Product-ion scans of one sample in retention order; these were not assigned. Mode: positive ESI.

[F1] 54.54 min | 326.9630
145.089 : 14
155.012 : 6
161.034 : 8
167.912 : 4
174.958 : 3
184.158 : 10
213.042 : 4
242.259 : 12
251.018 : 100
251.938 : 5
253.177 : 19
257.828 : 25
267.870 : 10
271.277 : 5
285.106 : 20
291.229 : 9
308.276 : 7
309.337 : 26
310.169 : 9

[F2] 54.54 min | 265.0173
248.986 : 1
249.995 : 1
254.959 : 2
265.018 : 100

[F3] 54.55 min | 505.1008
123.044 : 6
149.044 : 100
150.043 : 18
151.041 : 30
167.054 : 39
221.083 : 14
223.079 : 6
231.008 : 7
239.092 : 7
281.050 : 26
282.048 : 13
283.046 : 31
299.058 : 54
300.060 : 19
301.057 : 49
344.972 : 10
345.974 : 8
346.970 : 42
359.024 : 11
360.021 : 7
361.024 : 17
417.031 : 49

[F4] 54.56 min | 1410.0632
308.078 : 16
858.596 : 80
859.614 : 100
860.497 : 3

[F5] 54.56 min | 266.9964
266.197 : 1
266.282 : 100
267.015 : 13
267.208 : 1
267.286 : 26

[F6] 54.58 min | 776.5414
385.252 : 16
386.252 : 33
387.245 : 24
390.263 : 71
391.260 : 100
392.225 : 55
635.521 : 6
758.558 : 33

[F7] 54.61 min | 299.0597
111.064 : 10
139.994 : 9
152.191 : 21
164.072 : 100
171.171 : 41
185.157 : 39
189.149 : 11
213.110 : 20
239.037 : 36
240.179 : 43
241.133 : 35
245.237 : 13
253.004 : 27
256.299 : 55
257.036 : 30
267.105 : 13
281.205 : 78
297.036 : 25

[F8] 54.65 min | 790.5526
184.007 : 21
605.574 : 100
649.560 : 21
731.532 : 29

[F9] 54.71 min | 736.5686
184.072 : 100
185.075 : 26
186.076 : 11

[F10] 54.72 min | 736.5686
184.039 : 100
185.029 : 29
185.986 : 13

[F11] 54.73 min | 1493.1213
734.558 : 81
735.582 : 96
748.683 : 13
749.679 : 14
757.648 : 8
758.567 : 86
759.548 : 100
760.587 : 5
772.674 : 9
773.567 : 11
917.404 : 4
918.686 : 3
941.807 : 5
942.665 : 5
997.271 : 3
1113.182 : 4
1125.799 : 16
1126.493 : 4
1433.970 : 12

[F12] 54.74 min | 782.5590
183.965 : 100
599.516 : 15
641.539 : 12
723.462 : 87

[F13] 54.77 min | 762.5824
184.011 : 100
184.987 : 25
186.055 : 13

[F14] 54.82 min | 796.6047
183.974 : 100
184.978 : 26
185.975 : 8
655.485 : 7
753.548 : 23

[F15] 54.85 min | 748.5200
184.058 : 5
198.044 : 8
266.307 : 3
364.228 : 100
365.102 : 3
385.266 : 52
730.634 : 19

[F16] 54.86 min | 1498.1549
98.983 : 4
124.999 : 9
184.072 : 100
185.075 : 20
186.076 : 11

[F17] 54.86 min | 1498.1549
734.575 : 30
735.578 : 64
736.571 : 91
737.577 : 75
738.549 : 24
749.611 : 12
750.591 : 9
751.620 : 8
760.626 : 32
761.592 : 69
762.619 : 100
763.626 : 77
764.680 : 34
775.668 : 11
776.603 : 17
777.648 : 10
778.594 : 3
919.780 : 4
920.720 : 4
945.696 : 6
946.700 : 6
1439.222 : 15

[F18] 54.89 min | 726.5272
361.339 : 17
362.246 : 30
363.199 : 17
364.183 : 67
365.214 : 100
366.194 : 47
708.534 : 33

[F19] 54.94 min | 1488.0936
704.705 : 8
727.660 : 8
728.500 : 28
734.730 : 24
744.623 : 100
754.530 : 33
758.496 : 11
760.755 : 7
782.766 : 10
795.707 : 5
829.797 : 12
868.530 : 6
927.606 : 6
1222.127 : 7

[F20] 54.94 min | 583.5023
131.004 : 6
157.124 : 5
201.118 : 4
203.048 : 8
213.211 : 3
241.077 : 3
261.242 : 7
267.153 : 5
269.171 : 21
271.249 : 3
277.227 : 5
279.181 : 100
281.189 : 4
285.123 : 11
287.202 : 6
291.236 : 4
359.377 : 3
397.416 : 3
491.455 : 13
509.486 : 7
547.621 : 6
565.533 : 25

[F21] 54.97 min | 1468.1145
734.553 : 97
735.584 : 100
748.653 : 13
749.577 : 13
917.702 : 4
918.710 : 8
1410.006 : 5

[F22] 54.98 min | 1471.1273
734.594 : 44
735.542 : 100
736.576 : 100
737.604 : 46
748.632 : 8
749.640 : 12
750.684 : 14
751.554 : 7
918.685 : 7
919.672 : 5
1412.012 : 9

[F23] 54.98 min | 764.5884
124.999 : 9
127.003 : 4
184.072 : 100
185.075 : 43
186.076 : 45
187.080 : 11

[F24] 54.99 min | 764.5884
184.019 : 100
185.021 : 46
185.984 : 49
187.061 : 12
623.597 : 7

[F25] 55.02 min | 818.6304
184.018 : 33
552.445 : 5
633.568 : 3
677.555 : 69
759.605 : 5
760.603 : 100
761.586 : 4

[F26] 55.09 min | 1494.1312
734.590 : 91
735.607 : 89
748.736 : 13
749.650 : 15
760.596 : 96
761.600 : 100
774.624 : 13
775.695 : 14
917.649 : 4
918.594 : 6
943.656 : 6
944.768 : 7
1436.114 : 11

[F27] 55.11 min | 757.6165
183.977 : 100
574.605 : 4
697.616 : 4
698.471 : 40
699.365 : 5
739.683 : 17

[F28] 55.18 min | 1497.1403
734.632 : 41
735.599 : 97
736.595 : 100
737.582 : 35
748.700 : 6
749.611 : 14
750.698 : 16
751.706 : 6
760.582 : 35
761.601 : 97
762.608 : 94
763.586 : 45
774.595 : 6
775.635 : 14
776.626 : 11
777.705 : 5
918.710 : 6
919.682 : 6
944.712 : 4
945.798 : 7
946.771 : 6
1438.103 : 14

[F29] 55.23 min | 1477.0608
706.672 : 6
716.662 : 91
717.661 : 46
730.660 : 8
734.705 : 5
742.530 : 12
743.670 : 11
745.610 : 5
749.053 : 10
751.587 : 4
760.568 : 74
761.628 : 100
771.610 : 5
775.865 : 11
801.524 : 6
903.619 : 5
915.715 : 5
926.709 : 12
943.701 : 37
944.791 : 8
1220.797 : 5
1315.067 : 8

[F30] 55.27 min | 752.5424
267.312 : 3
362.336 : 7
363.418 : 4
364.276 : 80
365.274 : 100
366.279 : 53
387.286 : 22
388.282 : 54
389.274 : 40
390.275 : 17
391.282 : 23
392.342 : 16
611.550 : 4
734.582 : 48

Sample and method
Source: Mus musculus
Study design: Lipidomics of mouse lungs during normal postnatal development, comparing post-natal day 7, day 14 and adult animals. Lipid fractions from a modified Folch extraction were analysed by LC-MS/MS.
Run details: method: LC-MS/MS lipidomics, HSS T3 column, Velos Orbitrap, positive mode; strain: C57BL/6J; material: lung
Data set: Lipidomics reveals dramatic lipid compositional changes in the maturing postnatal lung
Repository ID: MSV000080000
